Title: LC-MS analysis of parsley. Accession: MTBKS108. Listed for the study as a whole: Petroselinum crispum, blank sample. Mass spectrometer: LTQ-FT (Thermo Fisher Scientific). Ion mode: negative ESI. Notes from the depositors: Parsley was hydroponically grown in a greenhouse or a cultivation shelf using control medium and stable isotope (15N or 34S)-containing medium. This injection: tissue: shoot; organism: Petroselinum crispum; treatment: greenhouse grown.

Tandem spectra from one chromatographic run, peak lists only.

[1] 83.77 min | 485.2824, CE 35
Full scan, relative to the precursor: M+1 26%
470.310|100
469.321|84
280.136|51
429.256|42
421.396|38
422.390|33
471.334|32
428.274|25
430.338|19
281.206|16
427.479|9
455.340|8
456.348|5
413.232|4
414.318|4
467.352|3

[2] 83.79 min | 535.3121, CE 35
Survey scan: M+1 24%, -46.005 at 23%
489.115|100
253.263|42
517.437|9
300.137|7
491.652|4

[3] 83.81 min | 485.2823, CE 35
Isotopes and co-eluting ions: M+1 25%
469.338|100
470.313|56
421.340|40
280.158|39
429.271|36
428.367|25
422.480|9
471.404|9
430.334|7
455.324|7
413.236|7
281.200|5
467.405|3

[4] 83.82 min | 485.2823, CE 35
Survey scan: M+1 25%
470.347|100
469.299|65
429.270|40
280.217|39
471.351|38
422.424|38
421.429|30
428.341|22
430.303|21
281.295|15
423.512|5
414.401|4
413.271|4
472.406|4
427.355|4
386.324|4
456.457|4
455.290|4
372.420|3

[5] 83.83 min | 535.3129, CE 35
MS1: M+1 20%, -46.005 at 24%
489.165|100
253.224|48
491.379|11
300.183|8
517.369|7
455.418|4

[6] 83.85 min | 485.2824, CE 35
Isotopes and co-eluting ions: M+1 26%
469.311|100
470.347|57
421.410|47
280.191|45
429.258|37
428.331|22
422.367|9
471.364|7
427.424|6
413.297|6
455.258|6
430.323|6
281.336|5
386.208|4
467.427|4

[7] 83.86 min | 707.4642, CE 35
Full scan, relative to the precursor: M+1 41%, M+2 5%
277.267|100
447.354|26
445.212|20
689.642|11
663.195|6
601.249|4
247.106|3
307.113|3
646.695|3

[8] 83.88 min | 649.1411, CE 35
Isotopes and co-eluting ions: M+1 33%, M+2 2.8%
605.256|100
607.377|7
588.198|6
628.973|5
630.667|5
468.797|4
631.302|4
593.188|4
617.783|4
551.313|4
545.235|4

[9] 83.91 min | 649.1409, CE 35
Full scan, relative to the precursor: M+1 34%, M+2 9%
605.201|100
631.048|6
588.082|6
589.171|6
585.575|4
566.494|4
603.320|3
629.110|3
593.695|3
631.692|3
544.411|3

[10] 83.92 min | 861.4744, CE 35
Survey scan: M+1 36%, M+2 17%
843.625|100
321.168|95
260.216|44
815.269|15
842.960|14
303.264|14
347.316|9
583.445|9
485.212|8
537.445|5
772.741|4

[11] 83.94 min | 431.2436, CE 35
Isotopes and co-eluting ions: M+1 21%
145.039|100
285.279|8
163.075|5
413.267|3

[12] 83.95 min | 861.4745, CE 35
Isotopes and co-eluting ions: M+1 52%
843.409|100
321.252|90
260.230|39
303.188|23
277.343|9
815.197|6
837.506|5
475.111|5
815.871|4
540.332|4
844.378|3

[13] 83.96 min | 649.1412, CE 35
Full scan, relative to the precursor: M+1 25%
605.300|100
631.600|24
604.209|8
313.147|5
617.433|5
485.076|5
630.858|5
587.731|4
213.225|3
589.500|3
565.131|3

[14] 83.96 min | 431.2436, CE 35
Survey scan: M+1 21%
144.938|100
146.075|61
147.118|20
387.070|18
414.855|10
286.276|6
285.182|4
389.431|3

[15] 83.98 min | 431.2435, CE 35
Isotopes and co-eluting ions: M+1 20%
145.058|100
285.305|8
163.058|4

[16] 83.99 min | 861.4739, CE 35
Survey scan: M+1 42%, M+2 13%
843.452|100
321.269|87
815.264|20
277.282|14
583.196|6
539.240|4

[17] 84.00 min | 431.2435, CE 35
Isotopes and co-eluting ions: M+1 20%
145.095|100
146.007|75
146.970|13
387.118|9
415.371|7
163.068|4
287.143|4
285.236|3

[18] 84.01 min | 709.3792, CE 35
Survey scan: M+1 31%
279.281|100
477.248|47
280.252|43
277.219|39
249.307|24
691.326|19
278.154|18
447.175|13
281.269|12
459.004|11
664.837|10
663.308|10
649.312|9
624.909|7
275.336|7
253.220|7
433.044|5
445.173|5
455.422|5
564.074|5
234.792|4
471.404|4
428.483|4
197.065|4
622.878|4
645.049|4
355.335|3
679.436|3
209.257|3
241.195|3

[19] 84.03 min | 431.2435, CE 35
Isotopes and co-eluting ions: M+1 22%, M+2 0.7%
144.962|100
285.302|9
163.048|4

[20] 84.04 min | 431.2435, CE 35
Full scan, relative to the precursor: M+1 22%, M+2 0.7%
145.032|100
146.003|68
147.090|30
387.101|20
286.350|15
415.319|11
287.305|8
285.324|7
162.927|6
389.282|4
327.885|3
165.069|3

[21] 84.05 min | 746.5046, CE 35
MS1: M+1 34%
279.169|100
255.301|83
280.297|42
681.659|41
507.358|31
682.264|21
509.316|16
508.444|16
490.345|15
416.412|14
391.199|11
645.029|10
700.771|9
661.883|8
489.433|7
684.772|7
629.628|5
718.675|5
668.459|5
699.897|4
483.473|4
415.297|4
510.439|3
640.954|3
330.346|3
394.117|3

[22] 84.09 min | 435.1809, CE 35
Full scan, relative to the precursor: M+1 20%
391.219|100
333.173|4
417.338|3

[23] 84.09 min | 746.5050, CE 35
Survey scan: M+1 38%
255.290|100
256.322|62
682.066|33
280.255|32
508.780|30
415.200|29
724.150|28
416.255|24
489.464|19
681.099|15
490.237|14
484.315|11
509.515|11
507.307|10
602.843|8
727.895|8
483.584|8
631.233|7
424.416|7
613.382|6
385.340|6
686.233|5
465.419|5
642.019|5
701.936|5
700.240|5
710.186|4

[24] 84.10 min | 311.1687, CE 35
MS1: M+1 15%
183.018|100
293.228|26
184.011|15
267.279|11
247.164|8
198.063|6
265.087|5
225.087|4
269.119|4
268.139|4
239.150|3

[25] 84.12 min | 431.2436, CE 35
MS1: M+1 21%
144.973|100
146.059|7
285.327|6
163.057|4

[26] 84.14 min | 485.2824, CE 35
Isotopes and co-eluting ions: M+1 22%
471.359|100
470.323|38
472.347|34
423.506|30
430.334|27
280.146|23
431.323|22
281.346|19
422.459|18
429.301|16
282.253|13
341.080|11
469.221|10
443.255|8
414.395|5
373.196|4
428.193|3
456.536|3
388.293|3
415.381|3

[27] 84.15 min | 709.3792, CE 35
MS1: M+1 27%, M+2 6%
279.239|100
278.323|55
280.331|53
691.432|31
277.341|27
249.261|21
446.460|14
662.828|13
515.298|11
447.352|10
459.327|9
471.467|9
664.943|9
561.635|8
647.041|7
673.138|7
431.391|7
477.172|6
369.287|6
490.745|6
596.707|5
281.247|5
688.921|5
495.765|5
381.418|4
223.245|4
253.184|4
485.761|4
250.273|4
339.269|4
624.943|4
655.709|3
635.300|3
690.138|3
391.129|3
629.253|3

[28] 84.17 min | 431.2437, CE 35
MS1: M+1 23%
144.976|100
146.062|10
285.216|6
163.056|4

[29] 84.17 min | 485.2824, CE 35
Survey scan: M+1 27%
470.291|100
471.353|44
422.415|39
469.257|33
429.365|32
280.115|32
430.286|27
281.204|23
428.286|17
421.384|17
456.404|7
423.378|7
414.256|6
431.308|5
468.101|4
472.509|3
413.248|3
387.249|3

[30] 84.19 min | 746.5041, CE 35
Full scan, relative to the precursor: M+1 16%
279.203|100
255.208|82
681.607|42
256.309|33
682.217|30
509.438|29
507.269|21
280.345|20
510.379|16
701.718|16
700.277|12
723.716|12
661.057|10
391.301|8
686.336|7
490.328|7
395.198|6
416.481|5
661.900|5
642.975|5
710.594|5
406.034|5
489.249|3
399.830|3
453.306|3
383.237|3

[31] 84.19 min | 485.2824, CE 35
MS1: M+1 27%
471.319|100
472.319|54
430.351|31
431.351|29
281.123|22
429.329|15
280.169|13
282.231|13
422.894|10
443.078|10
469.301|9
341.090|7
473.368|6
421.444|5
415.292|4
457.419|4
388.304|4
432.226|4
373.206|4
265.306|3

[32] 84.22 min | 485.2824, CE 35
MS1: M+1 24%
470.374|100
469.478|51
471.299|51
422.498|45
429.221|40
280.144|35
430.299|32
281.149|21
428.127|19
423.456|7
472.382|6
414.273|4
456.417|4
413.417|4
431.325|4
468.314|4
455.323|3

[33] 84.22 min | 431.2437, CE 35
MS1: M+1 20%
145.026|100
145.960|14
285.271|6
163.029|4

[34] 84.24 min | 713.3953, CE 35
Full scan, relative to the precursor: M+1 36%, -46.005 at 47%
667.178|100
397.313|23
459.407|19
695.388|13
693.174|12
681.335|7
669.532|6
455.295|6
591.445|5
485.470|5
393.209|5
639.552|4
668.685|4
650.684|4
460.367|4
691.290|4
628.131|4
679.559|4
293.080|3
331.240|3
625.265|3
623.126|3
637.602|3
671.091|3
424.192|3

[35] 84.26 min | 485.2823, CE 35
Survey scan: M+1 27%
469.298|100
470.339|57
280.116|44
421.373|41
429.291|37
428.275|22
422.499|10
471.343|9
455.340|7
430.389|7
427.247|6
413.352|5
281.245|4
386.264|4

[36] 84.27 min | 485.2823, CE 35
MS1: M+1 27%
470.310|100
469.305|64
280.175|41
429.270|37
471.256|34
421.352|31
422.512|28
430.328|25
428.326|21
281.160|17
456.360|8
427.473|6
413.203|6
386.127|5
455.308|4
414.420|4

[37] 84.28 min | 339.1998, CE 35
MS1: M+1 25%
183.079|100
321.184|14
183.972|7
295.240|6
197.102|5
169.961|5
297.208|5
275.245|4
239.152|4
226.108|4
225.083|3
323.280|3

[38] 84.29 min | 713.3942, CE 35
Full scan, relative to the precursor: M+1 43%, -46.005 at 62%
667.173|100
459.401|26
695.116|13
461.536|9
697.526|8
397.040|7
693.119|6
484.390|5
636.955|4
696.511|4
558.683|4
413.185|4
655.087|4
317.120|4
651.297|4
628.767|3
306.193|3
642.690|3
505.492|3

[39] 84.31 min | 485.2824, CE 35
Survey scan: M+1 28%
469.393|100
470.349|48
280.189|43
421.364|42
429.267|35
428.250|18
422.415|10
427.469|9
471.324|8
430.344|7
455.307|6
413.312|6
281.251|5
467.234|4
386.329|3

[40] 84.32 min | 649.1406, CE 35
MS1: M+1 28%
605.112|100
631.526|13
604.479|10
615.176|8
605.895|8
483.549|6
629.215|5
581.930|5
469.174|4
617.334|4
589.482|4
594.637|4
573.588|4
620.990|3
